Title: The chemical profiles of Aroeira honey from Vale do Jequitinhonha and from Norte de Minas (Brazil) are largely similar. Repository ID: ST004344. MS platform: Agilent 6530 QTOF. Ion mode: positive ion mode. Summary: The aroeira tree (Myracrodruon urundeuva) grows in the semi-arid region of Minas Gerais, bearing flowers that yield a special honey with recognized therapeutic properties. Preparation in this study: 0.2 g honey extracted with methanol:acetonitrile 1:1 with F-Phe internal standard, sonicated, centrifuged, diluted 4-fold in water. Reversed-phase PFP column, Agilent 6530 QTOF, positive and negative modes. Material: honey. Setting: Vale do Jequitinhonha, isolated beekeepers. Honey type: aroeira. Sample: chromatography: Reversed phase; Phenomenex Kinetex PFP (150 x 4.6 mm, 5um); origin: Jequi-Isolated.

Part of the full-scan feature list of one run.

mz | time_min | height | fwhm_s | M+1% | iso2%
429.173 | 8.87 | 1.8e3 | 8 | - | -
108.056 | 8.87 | 1.7e3 | 5 | - | -
148.043 | 8.87 | 1.6e3 | 6 | - | -
507.203 | 8.87 | 1.6e3 | 4 | - | -
365.107 | 8.87 | 1.6e3 | 8 | - | -
483.032 | 8.87 | 1.3e3 | 4 | - | -
345.043 | 8.87 | 1.3e3 | 9 | - | -
433.100 | 8.87 | 1.3e3 | 5 | - | -
266.983 | 8.87 | 1.1e3 | 4 | - | -
135.044 | 8.88 | 5.3e3 | 8 | - | -
569.149 | 8.88 | 5.2e3 | 4 | 37 | -
136.076 | 8.88 | 4.8e3 | 5 | - | -
205.029 | 8.88 | 4.7e3 | 7 | - | -
156.033 | 8.88 | 4.6e3 | 5 | 24 | -
321.095 | 8.88 | 4.1e3 | 5 | - | -
583.133 | 8.88 | 3.8e3 | 4 | 34 | -
234.032 | 8.88 | 3.5e3 | 6 | - | -
357.116 | 8.88 | 3.3e3 | 4 | - | -
360.108 | 8.88 | 3.2e3 | 5 | - | -
805.133 | 8.88 | 3.2e3 | 4 | 34 | -
176.040 | 8.88 | 3.2e3 | 5 | 27 | -
105.042 | 8.88 | 3.1e3 | 7 | - | -
501.047 | 8.88 | 3.1e3 | 5 | - | -
623.076 | 8.88 | 2.9e3 | 5 | 25 | -
162.039 | 8.88 | 2.8e3 | 5 | - | -
359.131 | 8.88 | 2.6e3 | 10 | - | -
210.962 | 8.88 | 2.3e3 | 6 | - | -
401.076 | 8.88 | 2.3e3 | 6 | - | -
833.130 | 8.88 | 2.1e3 | 4 | 42 | -
107.049 | 8.88 | 2.1e3 | 7 | - | -
136.051 | 8.88 | 2.1e3 | 5 | - | -
535.120 | 8.88 | 2.1e3 | 3 | - | -
431.180 | 8.88 | 1.9e3 | 5 | - | -
363.086 | 8.88 | 1.6e3 | 5 | - | -
147.983 | 8.88 | 1.6e3 | 8 | - | -
389.168 | 8.88 | 1.6e3 | 6 | - | -
565.127 | 8.88 | 1.5e3 | 6 | - | -
140.047 | 8.88 | 1.4e3 | 5 | - | -
591.130 | 8.88 | 1.4e3 | 5 | - | -
353.118 | 8.88 | 1.2e3 | 4 | - | -
605.109 | 8.88 | 1.1e3 | 5 | - | -
629.093 | 8.88 | 5.2e3 | 5 | 30 | -
209.115 | 8.88 | 3.6e3 | 8 | 23 | -
102.507 | 8.88 | 3.0e3 | 4 | - | -
589.196 | 8.88 | 2.7e3 | 5 | 38 | -
235.028 | 8.88 | 2.4e3 | 8 | - | -
329.108 | 8.88 | 2.1e3 | 4 | - | -
192.993 | 8.88 | 2.0e3 | 5 | - | -
589.119 | 8.88 | 2.0e3 | 3 | - | -
827.117 | 8.88 | 1.9e3 | 5 | 57 | -
635.110 | 8.88 | 1.9e3 | 4 | - | -
154.523 | 8.88 | 1.7e3 | 4 | - | -
371.080 | 8.88 | 1.6e3 | 6 | - | -
347.084 | 8.88 | 1.5e3 | 21 | - | -
134.036 | 8.88 | 1.5e3 | 3 | - | -
821.105 | 8.88 | 1.4e3 | 3 | - | -
613.115 | 8.88 | 1.3e3 | 4 | - | -
405.029 | 8.88 | 1.3e3 | 4 | - | -
455.151 | 8.88 | 1.3e3 | 5 | - | -
123.045 | 8.88 | 1.2e3 | 8 | - | -
255.114 | 8.88 | 1.2e3 | 16 | - | -
415.087 | 8.88 | 1.1e3 | 4 | - | -
300.979 | 8.89 | 4.6e3 | 7 | - | -
449.078 | 8.89 | 3.4e3 | 6 | - | -
253.030 | 8.89 | 3.1e3 | 6 | - | -
407.139 | 8.89 | 2.9e3 | 5 | - | -
370.085 | 8.89 | 2.3e3 | 5 | - | -
243.115 | 8.89 | 2.1e3 | 5 | - | -
549.109 | 8.89 | 2.0e3 | 4 | - | -
206.039 | 8.89 | 1.8e3 | 6 | - | -
241.093 | 8.89 | 1.7e3 | 8 | - | -
133.029 | 8.89 | 1.5e3 | 6 | - | -
284.999 | 8.89 | 1.5e3 | 7 | - | -
175.007 | 8.89 | 1.3e3 | 6 | - | -
225.994 | 8.89 | 1.3e3 | 3 | - | -
336.108 | 8.89 | 1.3e3 | 3 | - | -
122.037 | 8.89 | 1.2e3 | 6 | - | -
294.029 | 8.89 | 1.2e3 | 3 | - | -
266.979 | 8.89 | 1.2e3 | 5 | - | -
281.025 | 8.89 | 1.1e3 | 4 | - | -
455.160 | 8.89 | 1.1e3 | 6 | - | -
222.016 | 8.90 | 2.1e3 | 6 | - | -
119.050 | 8.90 | 1.5e3 | 9 | - | -
387.155 | 8.90 | 1.5e3 | 3 | - | -
243.005 | 8.90 | 1.2e3 | 4 | - | -
240.114 | 8.90 | 1.1e3 | 5 | - | -
305.147 | 8.91 | 2.4e3 | 5 | - | -
143.047 | 8.91 | 1.9e3 | 7 | - | -
263.024 | 8.91 | 1.6e3 | 8 | - | -
161.048 | 8.91 | 1.6e3 | 3 | - | -
313.177 | 8.91 | 1.4e3 | 13 | - | -
943.992 | 8.91 | 1.4e3 | 9 | - | -
239.119 | 8.91 | 1.2e3 | 5 | - | -
195.092 | 8.92 | 3.8e3 | 4 | - | -
175.123 | 8.92 | 2.7e3 | 3 | - | -
287.113 | 8.92 | 2.4e3 | 5 | - | -
243.113 | 8.92 | 1.8e3 | 7 | - | -
381.147 | 8.92 | 1.8e3 | 10 | - | -
170.071 | 8.92 | 1.6e3 | 5 | - | -
160.990 | 8.92 | 1.3e3 | 8 | - | -
169.077 | 8.92 | 1.2e3 | 3 | - | -
112.955 | 8.92 | 1.1e3 | 5 | - | -
143.072 | 8.93 | 3.3e3 | 5 | - | -
118.065 | 8.93 | 2.4e3 | 10 | - | -
441.303 | 8.93 | 1.2e3 | 3 | 89 | -
267.121 | 8.93 | 3.1e3 | 4 | - | -
117.058 | 8.93 | 3.1e3 | 9 | - | -
117.070 | 8.93 | 2.6e3 | 5 | - | -
115.054 | 8.93 | 2.1e3 | 5 | - | -
196.096 | 8.93 | 1.1e3 | 4 | - | -
513.159 | 8.94 | 2.4e3 | 4 | - | -
116.070 | 8.94 | 1.6e3 | 6 | - | -
343.132 | 8.95 | 2.0e3 | 4 | - | -
151.076 | 8.95 | 1.7e3 | 5 | - | -
337.090 | 8.95 | 1.6e3 | 5 | - | -
257.092 | 8.96 | 2.4e3 | 3 | - | -
327.202 | 8.97 | 3.2e3 | 4 | - | -
104.050 | 8.97 | 1.4e3 | 8 | - | -
450.246 | 8.98 | 1.6e3 | 5 | - | -
161.061 | 8.98 | 1.5e3 | 6 | - | -
305.154 | 8.98 | 1.3e3 | 6 | - | -
281.099 | 8.98 | 1.2e3 | 4 | - | -
351.135 | 8.98 | 2.8e3 | 6 | 23 | -
128.050 | 8.98 | 1.6e3 | 5 | - | -
264.125 | 8.99 | 3.6e3 | 6 | - | -
147.102 | 8.99 | 2.4e3 | 4 | - | -
263.073 | 8.99 | 2.3e3 | 4 | - | -
332.150 | 8.99 | 1.7e3 | 6 | - | -
149.059 | 8.99 | 1.6e3 | 13 | - | -
103.055 | 8.99 | 1.2e3 | 7 | - | -
597.298 | 9.00 | 2.7e3 | 3 | 27 | -
209.085 | 9.00 | 1.8e3 | 5 | - | -
305.159 | 9.00 | 1.6e3 | 4 | - | -
261.038 | 9.00 | 1.4e3 | 3 | - | -
153.128 | 9.01 | 5.2e3 | 4 | 11 | -
135.117 | 9.01 | 5.1e3 | 4 | - | -
218.118 | 9.01 | 4.1e3 | 6 | 26 | -
461.243 | 9.01 | 2.8e3 | 3 | 33 | -
257.124 | 9.01 | 2.7e3 | 4 | - | -
195.158 | 9.01 | 2.6e3 | 4 | - | -
287.110 | 9.01 | 2.4e3 | 7 | - | -
325.071 | 9.01 | 1.6e3 | 3 | - | -
279.046 | 9.01 | 1.3e3 | 2 | - | -
111.081 | 9.01 | 1.3e3 | 8 | - | -
161.097 | 9.01 | 1.1e3 | 6 | - | -
387.162 | 9.01 | 1.1e3 | 8 | - | -
179.108 | 9.01 | 1.1e3 | 4 | - | -
435.237 | 9.02 | 2.8e3 | 4 | 33 | 47
321.031 | 9.02 | 1.7e3 | 3 | - | -
136.117 | 9.02 | 1.1e3 | 6 | - | -
261.114 | 9.03 | 3.7e3 | 3 | - | -
221.117 | 9.03 | 3.1e3 | 4 | - | -
236.128 | 9.03 | 1.3e3 | 4 | - | -
336.110 | 9.04 | 1.8e3 | 5 | - | -
209.116 | 9.04 | 4.8e3 | 5 | - | -
245.136 | 9.04 | 2.5e3 | 13 | - | -
210.119 | 9.04 | 1.3e3 | 3 | - | -
331.130 | 9.04 | 1.3e3 | 9 | - | -
321.097 | 9.04 | 1.2e3 | 5 | - | -
411.164 | 9.04 | 1.2e3 | 10 | - | -
161.057 | 9.05 | 1.2e3 | 2 | - | -
120.953 | 9.05 | 1.1e3 | 14 | - | -
152.981 | 9.06 | 1.3e3 | 18 | - | -
279.158 | 9.06 | 1.3e3 | 3 | - | -
348.129 | 9.06 | 1.2e3 | 5 | - | -
363.164 | 9.07 | 3.0e3 | 4 | - | -
241.944 | 9.07 | 2.5e3 | 141 | - | -
285.161 | 9.08 | 3.7e3 | 6 | 27 | -
263.138 | 9.08 | 1.3e3 | 9 | - | -
116.932 | 9.08 | 1.3e3 | 4 | - | -
319.131 | 9.08 | 1.2e3 | 5 | - | -
273.184 | 9.08 | 1.1e3 | 8 | - | -
275.146 | 9.09 | 2.4e3 | 6 | - | -
381.143 | 9.09 | 2.4e3 | 11 | - | -
343.093 | 9.09 | 1.5e3 | 3 | - | -
329.112 | 9.09 | 1.2e3 | 7 | - | -
227.027 | 9.09 | 1.2e3 | 4 | - | -
195.092 | 9.10 | 4.7e3 | 4 | - | -
118.919 | 9.10 | 2.6e3 | 15 | - | -
109.029 | 9.10 | 1.3e3 | 34 | - | -
276.160 | 9.11 | 4.0e3 | 5 | - | -
107.073 | 9.11 | 3.4e3 | 7 | - | -
284.105 | 9.11 | 1.9e3 | 4 | - | -
127.041 | 9.11 | 1.2e3 | 4 | - | -
441.801 | 9.11 | 1.1e3 | 8 | - | -
267.121 | 9.12 | 3.3e3 | 6 | - | -
407.182 | 9.12 | 2.3e3 | 8 | - | -
372.159 | 9.12 | 2.1e3 | 6 | - | -
149.096 | 9.12 | 1.7e3 | 8 | - | -
359.131 | 9.13 | 3.3e3 | 5 | - | -
167.106 | 9.13 | 2.6e3 | 4 | - | -
476.182 | 9.13 | 1.7e3 | 4 | - | -
141.959 | 9.13 | 1.4e3 | 40 | - | -
125.060 | 9.13 | 1.2e3 | 6 | - | -
166.087 | 9.13 | 1.2e3 | 3 | - | -
344.136 | 9.14 | 2.8e3 | 5 | - | -
366.116 | 9.14 | 2.8e3 | 5 | - | -
315.151 | 9.14 | 1.2e3 | 5 | - | -
345.145 | 9.15 | 2.3e3 | 7 | - | -
343.134 | 9.15 | 2.0e3 | 5 | - | -
